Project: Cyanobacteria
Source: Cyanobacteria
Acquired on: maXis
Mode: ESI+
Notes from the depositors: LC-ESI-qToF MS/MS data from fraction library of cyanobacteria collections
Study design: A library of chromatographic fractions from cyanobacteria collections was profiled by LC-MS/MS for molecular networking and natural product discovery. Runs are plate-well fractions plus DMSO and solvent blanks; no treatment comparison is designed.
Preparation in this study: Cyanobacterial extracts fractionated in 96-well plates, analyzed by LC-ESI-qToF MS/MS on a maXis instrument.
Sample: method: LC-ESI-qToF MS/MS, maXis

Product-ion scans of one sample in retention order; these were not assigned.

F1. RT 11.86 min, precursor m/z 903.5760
90.986 (90) 158.967 (234) 207.962 (90) 226.951 (999) 294.938 (111) 362.928 (469) 364.928 (87) 430.914 (222) 498.898 (339) 566.886 (109) 634.876 (210) 635.874 (82) 693.785 (82) 702.869 (126) 770.845 (353) 771.839 (111) 838.847 (112) 903.565 (216)

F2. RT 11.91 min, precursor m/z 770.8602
158.963 (176) 226.951 (999) 227.952 (97) 362.925 (169) 363.966 (49) 364.923 (70) 430.914 (347) 473.074 (126) 498.900 (384) 499.892 (86) 563.501 (56) 566.890 (168) 599.507 (47) 610.114 (49) 634.873 (133) 635.002 (65) 702.869 (106) 767.616 (62)

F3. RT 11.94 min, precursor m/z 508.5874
240.171 (613) 242.936 (481) 256.267 (518) 256.301 (631) 257.272 (500) 268.296 (462) 271.314 (556) 284.292 (462) 284.330 (546) 285.335 (471) 307.976 (509) 308.887 (490) 328.860 (500) 441.295 (999) 493.546 (481) 505.308 (471) 505.518 (622) 506.568 (697)

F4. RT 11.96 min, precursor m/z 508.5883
139.073 (590) 158.966 (650) 226.955 (626) 256.262 (566) 256.298 (638) 270.319 (614) 284.294 (626) 302.064 (590) 340.358 (530) 438.098 (602) 441.288 (999) 492.475 (566) 505.328 (530) 505.513 (674) 505.554 (554) 506.444 (518) 506.534 (843) 506.565 (734)

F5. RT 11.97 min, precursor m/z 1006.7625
217.108 (119) 226.951 (999) 257.928 (115) 294.939 (212) 336.802 (107) 362.929 (287) 378.899 (113) 384.241 (117) 430.916 (119) 522.595 (235) 523.593 (197) 566.869 (188) 634.891 (168) 640.538 (121) 702.795 (119) 702.867 (306) 770.864 (176) 940.839 (119)

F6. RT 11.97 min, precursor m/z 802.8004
123.097 (115) 148.970 (126) 158.964 (148) 226.952 (999) 227.951 (221) 256.970 (102) 294.938 (176) 362.927 (226) 430.912 (543) 434.871 (104) 498.905 (256) 519.857 (102) 522.324 (102) 566.882 (169) 599.835 (130) 634.878 (239) 702.869 (106) 770.840 (130)

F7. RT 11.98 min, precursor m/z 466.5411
158.965 (24) 159.968 (26) 215.256 (20) 226.956 (65) 228.943 (21) 242.285 (70) 273.947 (28) 358.317 (23) 362.925 (50) 399.222 (22) 401.268 (26) 423.152 (23) 425.140 (21) 430.916 (36) 464.295 (20) 464.380 (23) 464.514 (36) 466.536 (999)

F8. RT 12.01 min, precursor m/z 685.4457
158.966 (18) 206.087 (18) 226.955 (42) 294.947 (30) 295.935 (17) 320.873 (19) 331.998 (16) 342.259 (15) 362.925 (19) 378.896 (19) 388.851 (15) 414.995 (15) 480.826 (18) 498.895 (29) 600.416 (19) 668.954 (16) 681.891 (16) 685.438 (999)

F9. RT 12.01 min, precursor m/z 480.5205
102.092 (20) 108.956 (18) 116.070 (21) 169.172 (17) 194.092 (18) 226.957 (32) 228.232 (47) 240.295 (19) 254.288 (19) 256.265 (95) 257.269 (72) 284.295 (60) 326.343 (22) 435.366 (21) 441.304 (37) 478.488 (18) 478.556 (21) 480.515 (999)

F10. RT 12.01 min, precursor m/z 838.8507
133.074 (57) 158.964 (126) 226.952 (999) 227.950 (60) 271.187 (53) 282.117 (59) 294.942 (91) 353.095 (55) 362.926 (230) 420.927 (67) 430.915 (160) 431.930 (59) 498.903 (80) 500.924 (65) 559.438 (57) 566.892 (234) 634.875 (188) 702.865 (327)

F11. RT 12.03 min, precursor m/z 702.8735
158.965 (369) 226.951 (999) 228.958 (72) 243.946 (72) 252.269 (94) 273.031 (85) 294.939 (127) 362.926 (308) 430.911 (739) 430.970 (75) 431.929 (175) 432.914 (140) 498.900 (241) 566.890 (225) 567.892 (78) 634.883 (150) 662.978 (74) 700.617 (113)

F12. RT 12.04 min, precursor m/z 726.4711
685.435 (999) 686.438 (470) 687.440 (105) 688.444 (21)

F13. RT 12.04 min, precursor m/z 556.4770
158.970 (399) 216.927 (881) 226.951 (690) 277.174 (354) 294.935 (381) 302.223 (427) 311.296 (436) 352.901 (717) 362.934 (527) 430.895 (409) 465.499 (399) 489.786 (418) 500.414 (381) 552.504 (345) 553.890 (418) 554.545 (454) 554.596 (999) 554.863 (363)

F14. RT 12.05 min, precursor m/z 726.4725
685.436 (999) 686.439 (387) 687.441 (101) 688.443 (22) 726.462 (47)

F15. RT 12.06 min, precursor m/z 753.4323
94.065 (72) 158.988 (65) 226.953 (165) 251.085 (59) 419.743 (68) 594.843 (61) 655.335 (62) 685.433 (999) 686.441 (590) 687.442 (119) 695.339 (75) 709.380 (467) 710.383 (271) 711.378 (326) 712.380 (149) 713.394 (75) 726.463 (206) 753.425 (246)

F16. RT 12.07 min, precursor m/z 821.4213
157.095 (86) 157.168 (72) 158.191 (89) 161.130 (72) 226.948 (516) 362.929 (218) 391.822 (73) 484.046 (72) 503.496 (82) 548.815 (75) 609.898 (77) 651.859 (77) 685.432 (999) 686.438 (407) 687.438 (145) 726.462 (104) 727.475 (87) 751.754 (73)

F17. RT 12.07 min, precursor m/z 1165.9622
158.962 (51) 226.950 (220) 362.097 (57) 420.891 (91) 498.899 (101) 508.578 (52) 515.870 (55) 555.925 (52) 685.434 (999) 686.437 (425) 686.516 (54) 687.442 (210) 688.424 (54) 718.707 (51) 726.465 (144) 727.473 (68) 1009.777 (52) 1140.748 (54)

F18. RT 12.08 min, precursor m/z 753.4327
158.963 (72) 226.951 (168) 387.207 (59) 430.915 (103) 464.293 (59) 515.897 (82) 566.879 (60) 685.433 (999) 686.439 (494) 687.436 (179) 695.332 (62) 709.378 (269) 710.385 (237) 711.384 (427) 712.380 (277) 726.473 (119) 728.474 (62) 751.648 (62)

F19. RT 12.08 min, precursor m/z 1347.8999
226.951 (86) 362.923 (29) 375.902 (28) 554.818 (34) 573.147 (28) 682.289 (29) 685.435 (999) 686.437 (587) 687.439 (127) 705.472 (36) 726.463 (38) 727.471 (45) 831.959 (29) 1017.794 (39) 1076.435 (29) 1316.834 (32) 1346.204 (32) 1347.887 (90)

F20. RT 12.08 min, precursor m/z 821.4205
158.156 (90) 158.964 (202) 159.098 (103) 160.109 (98) 160.132 (92) 161.116 (105) 163.069 (103) 164.142 (225) 226.950 (231) 430.918 (256) 446.893 (99) 551.008 (96) 623.524 (89) 685.435 (999) 686.437 (568) 687.445 (128) 726.462 (165) 727.457 (112)

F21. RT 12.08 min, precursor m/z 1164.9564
226.951 (402) 227.950 (114) 235.093 (65) 362.930 (341) 422.983 (66) 430.915 (214) 495.584 (71) 498.900 (185) 502.497 (68) 508.570 (86) 508.601 (109) 634.913 (70) 685.437 (999) 686.043 (70) 686.436 (578) 687.453 (196) 726.460 (67) 1164.939 (174)

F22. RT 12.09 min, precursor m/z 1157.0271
226.952 (355) 243.949 (79) 294.934 (88) 340.945 (73) 344.944 (82) 430.912 (128) 445.901 (76) 494.565 (999) 495.568 (541) 496.572 (111) 498.902 (191) 564.376 (77) 568.910 (88) 685.433 (82) 686.442 (145) 703.982 (75) 916.836 (75) 1157.011 (177)

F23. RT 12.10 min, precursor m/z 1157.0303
104.005 (57) 176.033 (60) 226.951 (135) 362.918 (62) 430.910 (86) 494.567 (999) 494.728 (65) 495.565 (319) 496.551 (58) 496.581 (137) 497.516 (56) 498.903 (143) 501.266 (59) 558.284 (54) 656.553 (59) 685.427 (58) 931.041 (62) 971.790 (67)

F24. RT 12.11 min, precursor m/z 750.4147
158.961 (69) 226.950 (199) 228.130 (63) 275.124 (73) 447.915 (109) 685.435 (999) 686.437 (461) 686.711 (87) 687.425 (107) 693.352 (197) 709.380 (470) 710.383 (383) 711.378 (309) 712.380 (127) 726.466 (106) 727.475 (64) 747.858 (146) 750.404 (168)

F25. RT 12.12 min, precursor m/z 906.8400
158.962 (113) 226.951 (999) 249.155 (120) 362.931 (172) 430.911 (241) 441.307 (93) 498.903 (192) 566.892 (133) 576.283 (83) 634.874 (266) 661.300 (115) 685.442 (90) 702.863 (181) 770.852 (213) 771.860 (135) 772.882 (76) 838.838 (229) 904.567 (145)

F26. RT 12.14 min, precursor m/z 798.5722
133.083 (93) 136.112 (999) 137.111 (201) 138.108 (102) 139.088 (113) 159.970 (104) 226.953 (301) 320.865 (159) 430.922 (104) 498.900 (222) 524.821 (88) 557.077 (107) 664.811 (92) 685.436 (152) 686.432 (132) 735.490 (109) 786.712 (95) 796.534 (90)

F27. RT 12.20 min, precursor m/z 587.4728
184.879 (854) 200.954 (999) 226.951 (817) 236.062 (854) 250.883 (854) 306.243 (799) 335.186 (781) 336.195 (781) 374.333 (945) 387.027 (872) 465.216 (836) 503.393 (836) 530.465 (817) 537.317 (799) 541.557 (781) 557.066 (891) 584.361 (781) 584.558 (909)

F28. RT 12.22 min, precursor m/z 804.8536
146.117 (758) 147.132 (98) 158.965 (213) 226.953 (999) 235.180 (102) 294.933 (123) 362.927 (386) 364.940 (111) 430.916 (280) 498.903 (139) 499.900 (94) 523.641 (119) 566.897 (201) 634.873 (149) 672.656 (100) 685.435 (119) 735.324 (96) 802.713 (143)

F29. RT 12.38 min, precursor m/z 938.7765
158.965 (163) 201.131 (217) 226.950 (999) 294.935 (134) 362.920 (161) 363.918 (119) 431.912 (123) 435.053 (127) 441.303 (167) 522.594 (242) 566.888 (357) 634.872 (154) 663.459 (140) 702.870 (134) 770.867 (156) 872.824 (206) 875.754 (161) 935.573 (186)

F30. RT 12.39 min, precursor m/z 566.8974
91.007 (93) 158.964 (616) 159.966 (119) 184.882 (98) 226.952 (841) 227.955 (84) 289.137 (91) 294.939 (373) 362.929 (999) 363.929 (122) 430.916 (569) 431.908 (165) 471.730 (96) 520.579 (131) 548.630 (91) 564.615 (206) 564.651 (89) 565.394 (89)
